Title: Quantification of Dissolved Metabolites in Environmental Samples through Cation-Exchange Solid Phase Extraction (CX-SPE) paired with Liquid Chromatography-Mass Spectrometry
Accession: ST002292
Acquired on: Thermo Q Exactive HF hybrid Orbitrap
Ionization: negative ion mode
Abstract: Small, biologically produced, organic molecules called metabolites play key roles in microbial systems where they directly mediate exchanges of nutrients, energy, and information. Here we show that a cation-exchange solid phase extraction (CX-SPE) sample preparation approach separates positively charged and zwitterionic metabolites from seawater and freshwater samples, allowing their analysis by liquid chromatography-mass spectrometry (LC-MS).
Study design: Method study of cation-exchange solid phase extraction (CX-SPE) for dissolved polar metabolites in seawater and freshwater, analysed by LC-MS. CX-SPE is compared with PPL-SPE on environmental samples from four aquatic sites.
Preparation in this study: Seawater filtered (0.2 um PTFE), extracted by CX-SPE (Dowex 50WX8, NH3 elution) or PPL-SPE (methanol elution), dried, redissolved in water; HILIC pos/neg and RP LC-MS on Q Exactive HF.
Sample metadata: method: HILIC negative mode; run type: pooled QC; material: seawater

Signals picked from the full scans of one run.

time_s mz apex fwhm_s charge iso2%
131 185.991 2.4e5 6 - -
131 174.108 1.9e5 6 - -
131 151.039 1.8e5 9 - -
131 196.025 1.2e5 11 - -
131 152.098 9.9e4 6 - -
131 396.080 8.3e4 6 - -
131 336.403 6.6e4 5 - -
131 120.045 6.3e4 15 - -
131 107.049 4.8e4 8 - -
131 158.126 3.9e4 9 - -
131 183.005 3.8e4 7 - -
132 235.061 7.2e4 11 - -
132 259.119 5.4e4 7 - -
132 221.155 4.4e4 16 - -
133 122.035 2.5e5 9 - -
133 167.997 2.5e5 5 - -
133 149.000 1.4e5 6 - -
133 164.035 8.7e4 35 - -
133 188.057 6.5e4 6 - -
133 137.060 6.1e4 20 - -
133 113.076 4.7e4 4 - -
133 94.004 4.5e4 17 - -
134 66.009 2.5e5 7 - -
134 74.990 2.1e5 5 - -
134 123.067 1.6e5 15 - -
134 92.021 1.3e5 4 - -
134 127.076 1.3e5 9 - -
134 69.008 1.1e5 9 - -
134 152.071 8.1e4 39 - -
134 241.072 7.3e4 13 - -
134 128.035 7.0e4 57 - -
134 93.018 6.5e4 9 - -
134 379.139 6.2e4 22 - -
134 275.093 6.2e4 13 - -
134 174.056 5.7e4 9 - -
134 96.044 5.5e4 21 - -
134 207.066 5.0e4 6 - -
134 153.071 4.2e4 4 - -
134 97.029 4.0e4 19 - -
134 126.030 3.8e4 10 - -
135 256.029 3.3e5 5 - -
135 139.092 2.6e5 7 - -
135 224.015 2.3e5 5 - -
135 164.071 1.7e5 6 - -
135 201.113 1.7e5 6 - -
135 243.034 1.6e5 4 - -
135 119.049 1.5e5 5 - -
135 149.076 1.4e5 5 - -
135 115.039 1.4e5 11 - -
135 229.051 1.4e5 4 - -
135 125.060 1.3e5 7 - -
135 220.062 1.3e5 7 - -
135 218.050 1.2e5 8 - -
135 136.040 1.2e5 7 - -
135 215.093 1.1e5 7 - -
135 205.051 1.1e5 6 - -
135 225.077 9.8e4 19 - -
135 245.103 9.6e4 7 - -
135 196.055 9.1e4 6 - -
135 193.087 8.4e4 11 - -
135 217.108 8.2e4 7 - -
135 211.061 8.2e4 7 - -
135 222.078 7.7e4 9 - -
135 229.109 7.7e4 7 - -
135 206.082 7.5e4 7 - -
135 174.970 6.9e4 6 - -
135 83.049 6.6e4 7 - -
135 311.115 6.5e4 12 - -
135 239.093 6.5e4 15 - -
135 141.019 6.3e4 7 - -
135 122.060 5.8e4 8 - -
135 151.076 5.6e4 10 - -
135 257.104 5.5e4 8 - -
135 172.098 5.5e4 4 - -
135 271.119 5.4e4 9 - -
135 139.039 5.3e4 5 - -
135 181.062 5.1e4 12 - -
135 182.082 4.9e4 11 - -
135 295.120 4.7e4 6 - -
135 124.040 4.4e4 23 - -
135 138.055 4.3e4 7 - -
135 208.098 4.2e4 12 - -
136 94.029 3.4e5 16 - -
136 226.109 3.3e5 5 - -
136 187.097 2.0e5 8 - -
136 192.066 1.6e5 4 - -
136 123.044 1.5e5 7 - -
136 185.045 1.4e5 9 - -
136 127.039 1.4e5 6 - -
136 235.026 1.3e5 5 - -
136 201.125 1.2e5 4 - -
136 97.065 1.2e5 6 - -
136 172.040 1.1e5 5 - -
136 241.145 1.0e5 4 - -
136 231.088 1.0e5 6 - -
136 224.093 1.0e5 12 - -
136 113.024 9.9e4 5 - -
136 113.060 9.4e4 20 - -
136 178.050 9.3e4 5 - -
136 243.088 9.3e4 12 - -
136 158.082 9.1e4 5 - -
136 153.055 8.5e4 7 - -
136 141.055 8.1e4 7 - -
136 233.103 8.0e4 7 - -
136 111.044 8.0e4 28 - -
136 229.072 7.2e4 24 - -
136 392.110 6.7e4 5 - -
136 61.027 5.9e4 14 - -
136 269.104 5.7e4 15 - -
136 208.062 5.7e4 11 - -
136 264.089 5.5e4 10 - -
136 126.055 5.1e4 16 - -
136 194.082 5.0e4 6 - -
136 236.093 4.5e4 6 - -
136 109.065 4.3e4 5 - -
136 250.145 3.9e4 48 - -
137 129.055 3.3e5 8 - -
137 170.082 1.1e5 7 - -
137 217.072 5.8e4 10 - -
137 196.098 4.4e4 6 - -
137 140.071 1.2e5 31 - -
137 203.093 9.9e4 13 - -
137 214.002 7.1e4 4 - -
137 240.101 5.4e4 9 - -
138 121.076 1.5e5 6 - -
138 243.161 1.2e5 6 - -
138 106.980 5.5e4 10 - -
138 178.054 4.9e4 39 - -
138 156.894 4.7e4 14 - -
138 161.894 3.9e4 14 - -
139 156.066 8.4e4 48 - -
139 162.893 8.3e4 16 - -
139 343.996 6.7e4 52 - -
139 188.035 6.2e4 17 - -
139 159.893 5.7e4 14 - -
139 82.960 5.1e4 29 - -
139 93.019 5.1e4 7 - -
139 436.166 4.5e4 26 - -
139 419.187 4.5e4 33 - -
139 99.925 4.0e4 18 - -
139 256.039 3.8e4 8 - -
139 182.009 3.6e4 40 - -
140 186.113 2.7e5 8 1 -
140 117.055 2.6e5 8 - -
140 108.019 1.4e5 13 - -
140 143.034 1.2e5 55 - -
140 76.987 8.4e4 13 - -
140 179.057 5.7e4 36 - -
140 151.051 5.4e4 33 - -
140 205.073 5.3e4 13 - -
140 187.074 5.2e4 7 - -
140 135.030 5.0e4 11 - -
140 162.030 4.6e4 15 - -
140 101.035 4.6e4 20 - -
140 251.106 4.6e4 4 - -
140 164.057 4.4e4 8 - -
140 240.089 4.4e4 24 - -
140 207.089 4.0e4 9 - -
140 226.073 3.9e4 8 - -
141 90.009 2.5e5 4 - -
141 122.035 2.5e5 9 - -
141 93.008 2.1e5 7 - -
141 189.078 1.9e5 9 - -
141 198.078 1.9e5 8 - -
141 135.067 1.8e5 7 - -
141 149.046 1.6e5 8 - -
141 173.046 1.5e5 35 - -
141 116.024 1.5e5 5 - -
141 202.073 1.4e5 9 - -
141 210.079 1.3e5 4 - -
141 201.077 1.2e5 51 - -
141 89.014 1.2e5 9 - -
141 119.024 1.1e5 10 - -
141 135.056 9.7e4 8 - -
141 142.040 8.6e4 9 - -
141 188.094 8.2e4 9 - -
141 156.056 7.4e4 4 - -
141 191.057 7.1e4 6 - -
141 117.045 6.3e4 8 - -
141 160.892 5.7e4 16 - -
141 230.105 5.5e4 12 - -
141 147.030 5.1e4 44 - -
141 242.105 4.8e4 25 - -
141 193.073 4.5e4 11 - -
141 176.057 4.2e4 13 - -
141 100.003 3.7e4 63 - -
142 88.987 1.0e5 26 - -
143 227.129 5.6e4 15 - -
143 312.172 5.0e4 74 - -
144 184.109 8.8e4 199 - -
144 116.959 4.4e4 33 - -
144 247.061 3.7e4 33 - -
145 167.053 1.5e5 11 - -
145 212.878 4.1e4 36 - -
146 238.072 2.6e5 9 1 -
146 133.991 8.5e4 10 - -
146 148.113 4.2e4 38 - -
147 256.087 1.9e5 328 - -
147 151.006 1.2e5 20 - -
147 283.629 4.3e4 37 - -
